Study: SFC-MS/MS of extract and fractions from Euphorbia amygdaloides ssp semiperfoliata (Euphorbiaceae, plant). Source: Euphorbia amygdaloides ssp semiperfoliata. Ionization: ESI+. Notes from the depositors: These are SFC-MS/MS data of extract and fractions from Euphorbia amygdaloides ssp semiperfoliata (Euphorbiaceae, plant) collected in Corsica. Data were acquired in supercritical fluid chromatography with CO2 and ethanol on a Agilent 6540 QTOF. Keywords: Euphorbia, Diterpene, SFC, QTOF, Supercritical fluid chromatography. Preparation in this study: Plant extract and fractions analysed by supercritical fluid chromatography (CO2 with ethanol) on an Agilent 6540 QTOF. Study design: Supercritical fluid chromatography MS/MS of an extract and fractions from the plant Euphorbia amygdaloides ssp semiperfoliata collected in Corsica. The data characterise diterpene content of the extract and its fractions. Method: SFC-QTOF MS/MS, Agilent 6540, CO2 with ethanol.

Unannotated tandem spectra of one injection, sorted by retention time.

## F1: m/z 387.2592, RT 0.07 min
61.0782 36
90.9761 52
91.0132 31
132.0019 33
148.0327 97
174.8726 45
190.9576 34
200.8835 16
201.0322 52
210.9904 14
230.8535 15
329.2514 27
374.8078 15
387.2563 100

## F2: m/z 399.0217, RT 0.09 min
46.9856 23
62.9831 44
76.9978 99
91.0134 100
122.0538 16
131.0048 7
145.0182 8
199.0284 54
213.0406 8
233.0054 9
247.0327 9
267.0488 11
287.3105 8
323.2668 8

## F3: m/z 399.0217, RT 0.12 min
62.9818 8
76.9981 100
91.0134 87
96.9948 12
116.9904 13
145.0182 9
160.9919 12
166.9221 5
172.9419 8
199.0284 14
220.9371 6
234.9582 14
260.8713 11
296.2901 7

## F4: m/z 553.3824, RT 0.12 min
76.9961 5
85.0999 5
91.0135 15
128.9532 6
146.9694 4
196.9335 6
219.9461 4
239.0835 4
264.9995 5
333.0188 3
343.1280 5
365.2027 3
413.0111 3
553.3817 100

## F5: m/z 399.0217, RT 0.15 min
46.9869 78
60.0800 7
62.9813 54
71.0832 6
76.9971 76
91.0128 100
116.9888 14
122.0494 8
128.9534 12
131.0038 13
145.0197 24
199.0283 34
234.9319 15
252.8406 12

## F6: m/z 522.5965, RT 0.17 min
45.0352 8
57.0688 10
59.0489 26
60.0805 5
81.0339 3
249.8926 8
293.1287 3
330.8038 8
338.8584 3
385.1742 5
401.9804 4
463.3249 3
503.3484 5
522.5948 100

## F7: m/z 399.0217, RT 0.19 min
46.9867 18
62.9827 30
63.9768 5
76.9968 81
82.0810 4
91.0134 100
91.1117 4
95.0867 5
131.0061 23
145.0193 19
159.0380 20
199.0284 9
213.0465 29
235.0755 5

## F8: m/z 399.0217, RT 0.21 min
46.9874 30
60.0803 14
62.9798 10
74.0968 10
76.9985 97
91.0135 100
128.9534 16
142.9477 11
145.0204 12
185.0124 8
199.0275 16
213.0429 8
231.0449 10
309.2758 10

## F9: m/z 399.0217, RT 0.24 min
46.9870 12
62.9822 52
76.9979 100
91.0132 83
103.0137 12
131.0038 9
145.0194 9
172.8748 8
199.0281 30
212.9091 16
213.0415 14
220.9380 10
249.9894 9
337.2472 8

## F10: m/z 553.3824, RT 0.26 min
90.9724 2
107.9762 13
108.0285 1
196.9273 4
218.9876 8
308.2159 2
315.9132 7
343.1278 4
343.7380 7
344.7860 3
360.8101 3
387.8820 7
394.8838 1
553.3818 100

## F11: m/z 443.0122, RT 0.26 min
62.9820 18
76.9981 46
82.9460 6
91.0136 100
145.0190 29
185.0176 18
199.0299 98
203.0048 9
213.0446 42
267.0498 20
272.8109 11
287.0112 12
292.9043 17
415.2079 8

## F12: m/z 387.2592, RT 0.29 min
46.9861 17
62.9821 32
91.0128 12
116.9902 14
132.0015 12
148.0324 64
170.8935 18
190.8656 14
192.9436 15
210.9907 17
220.9234 9
226.9877 12
236.1441 17
387.2593 100

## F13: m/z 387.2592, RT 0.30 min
62.9816 58
66.0615 15
77.0249 16
90.9757 16
91.0125 34
95.9650 45
116.9922 15
128.9529 18
132.0040 34
139.0704 16
148.0354 100
186.8529 19
267.8514 11
387.2573 72

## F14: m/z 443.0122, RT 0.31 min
46.9867 33
62.9814 14
76.9974 56
91.0132 100
100.9949 11
120.9863 8
128.9551 15
131.0041 8
145.0206 27
185.0127 11
199.0278 69
213.0442 35
225.0058 10
267.0520 17

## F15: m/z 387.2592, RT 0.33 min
62.9817 100
75.0933 41
76.9970 71
91.0123 28
128.9500 53
148.0368 57
156.9197 33
189.0334 46
201.0797 41
227.9036 23
241.1440 46
260.8333 30
309.1914 30
387.2579 25

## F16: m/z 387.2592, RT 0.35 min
62.9822 63
79.0016 31
91.0120 46
105.0294 65
116.9921 18
132.0036 51
134.9013 24
148.0352 100
150.9329 21
195.9242 21
199.1372 24
205.0896 18
250.9241 53
387.2594 64

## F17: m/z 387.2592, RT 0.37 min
62.9809 56
76.9982 29
91.0125 20
105.0280 33
128.9535 30
131.9939 24
148.0347 78
177.9632 14
208.9791 38
222.9328 15
245.0571 37
247.8643 23
342.2022 16
387.2621 100

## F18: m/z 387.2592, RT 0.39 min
62.9805 17
92.0150 10
105.0274 19
116.9918 18
128.9549 11
130.9576 10
136.0716 14
142.9686 12
148.0350 100
192.9795 9
194.9606 13
198.8944 11
208.9491 8
387.2570 41

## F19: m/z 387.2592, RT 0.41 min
45.9781 12
62.9819 98
104.9919 36
105.0270 33
116.9930 26
128.9519 26
148.0352 100
190.8660 37
208.9730 10
251.0674 23
252.9249 43
262.8834 15
357.2075 35
387.2586 45

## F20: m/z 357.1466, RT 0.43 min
62.9815 43
76.9968 57
119.0457 100
128.9539 50
139.1062 26
198.2554 5
218.9857 26
220.9365 14
255.8918 11
294.6883 21

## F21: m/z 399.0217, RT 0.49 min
46.9870 13
62.9817 42
76.9973 91
91.0137 100
145.0191 21
156.9830 7
159.8483 5
186.1160 5
188.9143 2
199.0257 19
213.0398 5
230.8444 3
265.0258 6
368.6816 3

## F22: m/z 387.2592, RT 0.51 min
46.9870 15
61.0839 14
76.9958 37
116.9897 8
146.0166 7
148.0336 100
166.0827 11
205.0896 14
210.9905 24
221.0417 11
231.0449 6
238.9455 8
313.1750 6
387.2617 26

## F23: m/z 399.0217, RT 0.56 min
46.9873 22
76.9980 61
81.9480 16
90.0287 9
91.0124 100
142.0138 40
145.0183 29
148.9706 14
155.0029 10
188.9760 23
213.0400 54
220.8803 35
220.9116 45
292.8425 11

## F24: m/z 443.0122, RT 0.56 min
76.9978 87
91.0129 100
100.9936 9
128.9495 14
131.0051 10
136.9489 10
145.0210 54
159.0342 7
174.9609 10
199.0289 45
213.0439 33
256.9254 6
267.0464 11
415.1964 8

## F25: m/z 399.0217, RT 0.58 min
51.9390 17
53.0685 8
60.0802 14
62.9823 53
76.9966 100
80.9472 11
91.0127 72
138.9727 7
145.0154 16
159.0359 19
168.9896 47
199.0271 52
241.9171 10
308.9614 12

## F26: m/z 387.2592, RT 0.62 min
61.9748 6
62.9824 11
91.0118 9
92.0143 33
128.9531 9
148.0335 100
160.0354 7
191.0302 9
202.1203 14
211.0050 10
271.1114 7
281.2430 11
357.2068 7
387.2579 50

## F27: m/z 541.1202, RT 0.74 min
74.0474 2
91.0128 5
135.0012 5
171.0025 4
199.0277 23
253.0349 3
289.1356 6
308.9252 3
324.9521 4
395.0210 3
429.3184 5
436.9976 13
449.9022 3
541.1194 100

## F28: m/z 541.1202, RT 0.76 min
73.0457 4
76.9963 4
89.0571 6
91.0125 11
170.9947 4
185.0126 4
199.0274 18
210.9739 6
213.0439 4
330.9634 3
365.0042 5
418.9534 3
499.7005 3
541.1183 100

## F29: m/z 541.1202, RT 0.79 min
62.9814 6
76.9958 12
128.9535 19
149.0629 7
164.9797 7
189.9605 10
199.0256 22
200.1373 6
213.0433 13
267.0528 6
271.0319 11
357.1457 6
392.8940 7
541.1183 100

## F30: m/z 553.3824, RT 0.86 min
76.9968 7
89.0425 6
91.0127 12
128.9519 3
136.9488 2
205.0028 2
240.2274 7
258.9207 4
258.9827 3
281.0622 6
333.2340 3
465.1573 3
524.3623 7
553.3808 100

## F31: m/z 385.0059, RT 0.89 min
46.9862 19
60.0806 5
62.9819 29
76.9974 100
100.9956 5
103.1100 5
128.9520 23
145.0179 20
185.0117 27
199.0278 5
203.0492 7

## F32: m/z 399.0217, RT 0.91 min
62.9822 44
76.9981 94
91.0130 100
128.9510 5
131.0020 7
156.9451 7
164.9189 6
199.0291 23
213.0424 3
214.9402 4
218.9558 5
244.9477 7
274.9114 3
278.1753 5

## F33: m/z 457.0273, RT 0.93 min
62.9818 7
76.9972 45
91.0132 100
100.9934 9
128.9488 11
135.0018 8
145.0223 8
159.0331 8
193.0115 10
199.0286 9
203.0165 4
213.0452 71
227.0590 29
257.0164 7

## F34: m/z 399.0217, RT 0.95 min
46.9853 5
62.9822 20
73.0753 6
74.0957 4
76.9975 49
91.0131 100
131.0043 12
145.0182 6
169.9164 4
189.9481 15
199.0278 27
264.9353 4
296.2928 4
304.9939 5

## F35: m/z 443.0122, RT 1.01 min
58.0634 5
59.0614 7
62.9819 12
76.9976 100
91.0135 39
128.9528 6
145.0194 13
170.9977 4
174.9482 8
185.0133 9
199.0280 64
213.0458 46
216.9776 6
267.0529 7

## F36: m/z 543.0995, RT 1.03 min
84.0433 18
128.9517 18
159.0357 22
200.0327 8
213.0388 18
270.9403 10
404.7995 8
450.8660 10
455.3097 11
457.0406 7
486.2273 7
496.9686 20
497.1933 20
543.0997 100

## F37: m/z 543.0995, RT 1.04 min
91.0129 42
128.9524 6
213.0392 18
218.9864 24
226.8788 7
243.0112 7
264.9980 18
341.0067 7
363.0320 16
367.9563 14
404.9507 11
408.7727 7
425.2995 8
543.0948 100

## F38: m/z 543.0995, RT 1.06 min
81.0305 8
147.1762 10
150.9613 6
209.0251 8
245.0583 20
267.0525 13
285.0439 9
288.9224 6
328.9285 11
350.9200 6
376.9068 13
385.2002 7
541.3640 8
543.0978 100

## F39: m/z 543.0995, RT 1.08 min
76.9964 5
91.0110 21
134.9961 8
268.8313 8
282.9198 5
285.0513 6
299.0684 10
347.8119 14
352.9824 4
357.1432 11
390.9234 7
391.3641 7
445.2006 6
543.0975 100

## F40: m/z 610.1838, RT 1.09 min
73.0467 100
128.9526 5
147.0653 43
207.0324 11
221.0833 51
265.0197 6
266.9984 62
281.0496 46
326.9632 6
341.0220 5
355.0680 95
400.9831 26
415.0344 7
565.8676 7

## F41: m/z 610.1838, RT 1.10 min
73.0471 80
91.0144 4
128.9525 3
147.0641 29
207.0317 6
221.0839 51
250.9707 5
266.9985 34
281.0506 45
295.0961 4
326.9633 5
355.0681 100
400.9834 17
415.0360 5

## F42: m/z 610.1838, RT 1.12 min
73.0471 91
147.0654 33
207.0316 5
221.0839 37
250.9646 3
266.9979 61
281.0505 38
326.9647 13
340.9866 2
341.0160 3
355.0689 100
400.9826 18
415.0342 8
489.0526 2

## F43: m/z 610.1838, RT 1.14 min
73.0473 92
91.0102 4
128.9515 5
138.1017 4
147.0658 31
221.0843 68
265.0173 4
266.9988 77
281.0518 45
326.9665 11
355.0692 100
400.9834 20
415.0362 9
489.0525 4

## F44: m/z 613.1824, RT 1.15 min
73.0473 100
74.0473 35
75.0446 18
147.0647 36
221.0852 20
222.0844 34
267.9992 40
281.0488 24
282.0515 29
283.0490 22
355.0645 23
356.0701 24
357.0683 63
358.0707 57

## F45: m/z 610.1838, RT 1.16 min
45.0155 9
73.0471 87
147.0651 42
207.0301 4
221.0836 60
250.9654 2
266.9982 55
281.0505 44
326.9658 12
341.0156 4
355.0689 100
400.9829 22
415.0359 10
489.0567 4

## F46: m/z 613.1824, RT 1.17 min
73.0464 100
74.0486 47
147.0653 47
222.0866 37
223.0805 40
224.0774 33
267.9983 31
268.9947 59
269.9915 66
281.0658 28
355.0637 29
356.0667 45
357.0642 58
358.0657 63

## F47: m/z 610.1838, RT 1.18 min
45.0158 2
59.0500 2
73.0471 64
128.9540 2
147.0654 24
221.0837 40
265.0207 2
266.9994 50
281.0515 35
326.9670 4
355.0695 100
399.0010 3
400.9832 17
415.0406 6

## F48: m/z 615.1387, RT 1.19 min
74.0460 13
80.9477 11
145.0171 12
185.0114 3
222.0822 20
223.0834 5
268.9973 6
281.0681 5
404.7512 3
404.9753 4
424.9588 4
482.9476 6
584.2076 5
615.1375 100

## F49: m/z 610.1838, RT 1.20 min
45.0154 10
59.0496 11
73.0470 70
91.0125 3
147.0650 34
207.0311 7
221.0844 59
266.9984 64
281.0504 37
326.9665 12
355.0695 100
400.9830 26
415.0360 9
489.0552 5

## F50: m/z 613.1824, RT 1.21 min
73.0468 100
147.0670 27
221.0832 14
222.0844 25
223.0816 13
268.9959 35
269.9951 17
281.0497 18
282.0531 16
283.0538 13
355.0710 37
356.0700 14
357.0672 28
358.0677 20

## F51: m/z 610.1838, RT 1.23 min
57.0685 2
59.0498 2
73.0473 60
147.0652 39
207.0325 2
221.0843 57
266.9990 43
281.0507 34
282.0486 3
326.9645 12
339.0352 2
355.0688 100
400.9838 23
415.0333 4

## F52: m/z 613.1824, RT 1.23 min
73.0469 100
147.0660 32
148.0600 26
149.0662 42
267.9981 48
268.9949 34
355.0656 23
355.1917 30
356.0720 46
357.0711 48
358.0701 53
392.9748 23
393.0281 29
508.9767 29

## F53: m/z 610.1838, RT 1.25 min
45.0152 6
73.0470 61
124.0353 20
147.0657 25
149.0441 6
221.0824 45
266.9966 39
281.0479 38
317.8682 5
341.0102 14
353.1823 5
355.0664 100
400.9826 44
415.0309 12

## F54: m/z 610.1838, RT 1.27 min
73.0469 99
91.0128 13
128.9533 17
147.0649 34
205.0505 5
221.0839 65
266.9986 74
281.0488 20
305.9941 6
326.9637 17
355.0681 100
400.9843 15
415.0353 12
551.1475 12

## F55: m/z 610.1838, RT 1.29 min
59.0491 24
73.0464 83
76.9972 22
128.9529 42
147.0665 54
221.0844 100
266.9969 81
281.0481 85
326.9635 18
347.0325 19
355.0701 98
389.0905 25
390.0892 16
457.3091 15

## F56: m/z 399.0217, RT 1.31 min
46.9867 15
62.9820 19
76.9975 100
91.0136 91
122.0451 2
128.9487 3
145.0197 16
148.9857 4
180.9161 5
199.0301 14
213.0445 16
220.9163 5
234.9557 3
296.2868 5

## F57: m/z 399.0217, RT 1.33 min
46.9868 24
59.0595 6
62.9813 33
76.9973 86
91.0132 100
140.9194 1
145.0205 11
152.0355 3
159.0360 1
199.0261 10
213.0449 14
223.0265 3
224.8956 4
235.7750 1

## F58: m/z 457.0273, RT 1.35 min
46.9857 24
62.9821 12
76.9977 31
91.0128 100
134.9980 8
145.0196 14
159.0377 29
169.0175 11
199.0274 8
204.9730 6
213.0430 74
224.9881 8
227.0586 8
250.9103 11

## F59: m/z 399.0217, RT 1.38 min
62.9816 77
76.9978 100
91.0131 62
96.9942 12
152.9802 21
155.0009 11
164.8692 17
180.9214 9
185.0072 16
199.0261 28
203.0646 10
206.9205 11
213.0387 16
253.0317 14

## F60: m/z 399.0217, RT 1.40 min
46.9872 37
62.9811 48
76.9973 52
91.0133 100
145.0220 8
185.0119 8
199.0298 10
205.0400 17
218.9830 5
227.0527 9
246.8586 4
262.8846 17
296.2866 5
335.2286 18

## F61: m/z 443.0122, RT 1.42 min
62.9824 41
76.9978 100
91.0128 51
121.0991 19
135.0012 16
145.0194 36
156.9826 12
159.0371 14
164.9169 9
199.0283 58
213.0441 51
218.9253 25
241.0811 12
267.0529 31

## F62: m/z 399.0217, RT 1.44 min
62.9818 39
74.0958 7
76.9978 86
91.0131 100
91.0619 2
120.9861 14
128.9518 3
199.0257 29
209.0535 4
222.0860 2
254.8533 5
262.2116 2
291.0580 4
357.1449 5

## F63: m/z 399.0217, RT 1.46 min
46.9864 17
62.9817 12
76.9979 100
91.0134 44
115.0104 10
128.9530 32
131.0051 11
155.0033 9
199.0300 54
200.8886 9
213.0433 14
214.9911 9
218.9885 15
278.1813 21

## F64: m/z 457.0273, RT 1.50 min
76.9971 44
91.0133 83
145.0186 42
154.9989 4
159.0356 16
172.9996 8
199.0274 6
213.0434 100
223.1291 5
227.0592 13
247.0144 6
258.8870 9
261.0294 4
281.0663 9

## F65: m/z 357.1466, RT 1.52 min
62.9815 65
63.0670 22
77.9675 48
119.0453 56
127.0052 47
143.0762 9
172.8787 100
190.9555 44
205.0421 34
234.9472 19
347.8810 3

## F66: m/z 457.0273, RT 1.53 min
76.9961 20
91.0137 100
145.0218 18
159.0337 15
185.0151 10
199.0233 7
213.0452 30
227.0570 15
235.1248 6
239.2281 3
253.1070 3
281.0645 16
305.0351 5
325.1923 19

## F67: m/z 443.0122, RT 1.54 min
46.9871 18
59.0489 9
76.9979 68
91.0137 100
93.0365 9
100.9934 9
128.9530 19
131.0049 8
145.0195 9
199.0286 58
213.0447 27
218.9876 9
267.0519 22
415.1928 15

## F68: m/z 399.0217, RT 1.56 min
44.0174 10
62.9836 29
63.0051 2
76.9980 96
91.0137 100
117.0697 22
131.0052 15
145.0207 11
164.9154 16
182.9433 11
199.0277 24
211.2060 5
213.0426 11
220.9113 19

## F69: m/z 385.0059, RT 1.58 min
45.0563 18
62.9820 100
76.9973 98
81.0706 8
91.0126 46
128.9503 14
131.0054 6
140.9859 13
145.0181 20
183.0008 7
185.0122 26
199.0259 18
218.9857 12
308.1792 7

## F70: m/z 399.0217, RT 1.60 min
46.9859 8
62.9822 35
76.9979 74
91.0132 100
107.0832 9
115.0086 8
140.9839 9
150.9642 14
169.0153 16
182.9451 11
199.0280 7
213.0424 13
220.9375 10
296.2929 6

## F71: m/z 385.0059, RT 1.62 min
46.9877 55
60.0810 77
62.9824 84
67.0101 8
76.9978 100
91.0130 36
131.0039 6
185.0130 36
199.0271 21
219.8916 14
243.0062 6
253.0358 12
277.2478 4
360.8215 4

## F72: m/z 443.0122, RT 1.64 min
62.9817 39
76.9973 100
91.0128 36
99.0436 10
131.0034 13
142.9377 26
145.0212 27
188.9760 11
199.0290 50
213.0441 62
214.9367 14
218.9862 9
267.0540 11
415.1973 14

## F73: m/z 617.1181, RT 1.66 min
46.0649 12
46.9862 6
57.0692 21
84.0790 21
128.9532 8
213.0441 21
279.2770 8
300.9882 5
309.2746 5
351.0041 13
386.9442 8
397.0863 6
468.0089 6
617.1156 100

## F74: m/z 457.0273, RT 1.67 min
62.9821 12
76.9975 39
87.0441 14
91.0131 87
128.9534 10
145.0198 26
159.0354 57
185.0121 14
213.0440 100
227.0573 18
235.1311 9
281.0638 19
289.0588 9
381.2366 6

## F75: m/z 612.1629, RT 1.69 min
73.0479 9
128.9531 8
131.0054 4
207.0320 23
223.0630 41
224.0637 3
240.0005 3
266.9971 8
267.0190 3
281.0509 100
355.0681 29
357.9650 3
400.9809 3
575.8837 3

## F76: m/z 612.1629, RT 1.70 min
73.0473 15
207.0336 19
223.0627 16
227.0567 6
265.0175 5
266.9986 11
281.0514 100
297.0797 11
298.8700 8
355.0685 28
357.9517 3
400.9850 4
425.1731 4
582.4014 3

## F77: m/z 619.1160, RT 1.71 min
76.9986 16
91.0129 17
128.9500 12
208.9806 23
259.1298 30
293.1940 7
297.6915 12
394.9386 7
425.0152 7
432.8349 8
484.8917 8
487.3556 9
527.3074 9
619.1160 100

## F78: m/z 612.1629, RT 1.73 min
73.0461 4
90.9994 3
128.9504 4
207.0309 29
213.0449 2
223.0622 19
265.0126 6
266.9983 6
281.0509 100
289.0673 3
297.0837 5
355.0695 28
388.0702 3
582.9089 3

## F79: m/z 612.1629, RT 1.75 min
73.0437 5
76.9946 5
185.0079 5
190.9991 3
207.0321 21
223.0644 20
266.9975 4
281.0509 100
297.0810 6
298.9735 3
355.0699 42
370.7589 3
478.2588 3
596.9679 3

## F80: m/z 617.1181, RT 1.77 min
91.0120 8
122.9348 8
128.9522 4
155.0467 9
199.0274 4
209.0289 30
266.8944 9
290.9727 8
329.0510 8
429.0063 6
460.8953 4
506.3495 8
525.1445 10
617.1169 100

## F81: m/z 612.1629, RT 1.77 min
62.9822 9
76.9968 14
126.0499 10
185.0152 13
207.0306 74
223.0620 52
266.9953 16
281.0495 100
297.0818 13
307.0443 9
355.0703 83
356.0712 10
448.9263 11
462.3249 12

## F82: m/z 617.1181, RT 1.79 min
76.9952 15
128.9525 23
174.8919 7
219.0585 6
227.0587 6
261.0330 6
329.0580 8
333.0228 6
363.1229 5
392.9742 13
397.0810 24
504.8762 8
509.1590 24
617.1176 100

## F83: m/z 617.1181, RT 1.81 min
91.0149 3
128.9523 11
265.0280 5
271.1461 10
317.1982 17
329.0602 7
340.8246 5
395.0222 4
397.0815 11
452.9882 3
544.8182 10
553.8843 4
586.8810 6
617.1152 100

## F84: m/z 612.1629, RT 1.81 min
73.0478 17
80.9475 7
156.9786 7
199.0276 10
207.0319 28
223.0632 66
267.0018 18
267.0478 12
281.0504 100
297.0815 9
307.0455 8
355.0695 54
557.0514 10
582.9006 7

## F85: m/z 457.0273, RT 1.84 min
76.9980 29
91.0133 100
145.0212 17
159.0340 10
163.1086 5
199.0305 7
213.0447 49
227.0616 23
233.0024 21
254.9863 7
281.0645 6
345.2298 12
359.1375 5
372.8409 8

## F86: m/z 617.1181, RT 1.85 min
91.0133 22
128.9523 3
135.0024 9
227.0617 7
234.9125 7
261.0324 8
304.9882 6
315.0385 7
329.0544 6
382.8584 3
390.1881 6
422.8731 4
440.3674 4
617.1181 100

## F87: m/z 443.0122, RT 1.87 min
62.9820 15
76.9975 100
91.0132 43
131.0054 17
142.9651 5
145.0201 11
159.0368 8
185.0102 10
199.0282 52
213.0438 27
257.0147 5
267.0518 8
289.1407 9
290.8845 6

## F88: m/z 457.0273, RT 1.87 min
76.9971 5
91.0131 100
145.0201 53
159.0361 22
160.9474 4
199.0281 17
213.0443 64
224.9898 4
227.0598 15
231.1230 5
261.0354 4
267.8889 4
281.0686 7
408.2755 7

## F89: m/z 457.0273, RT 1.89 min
62.9816 8
76.9970 19
91.0134 100
128.9526 3
159.0374 4
188.9911 3
199.0280 3
213.0441 64
227.0585 18
231.0388 7
272.8934 14
280.9899 6
281.0692 8
312.8925 3

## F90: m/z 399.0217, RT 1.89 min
46.9873 37
57.0698 9
62.9819 33
76.9973 65
91.0134 100
145.0215 23
169.0159 6
174.8975 12
199.0281 6
213.0437 12
215.8237 7
216.8803 9
230.8110 7
296.2932 16

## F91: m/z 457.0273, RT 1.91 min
62.9832 11
76.9980 33
91.0134 100
115.0080 6
128.9534 8
131.0059 7
145.0195 6
159.0368 25
213.0442 48
227.0564 7
232.9421 10
278.1801 6
281.0673 5
381.0615 5
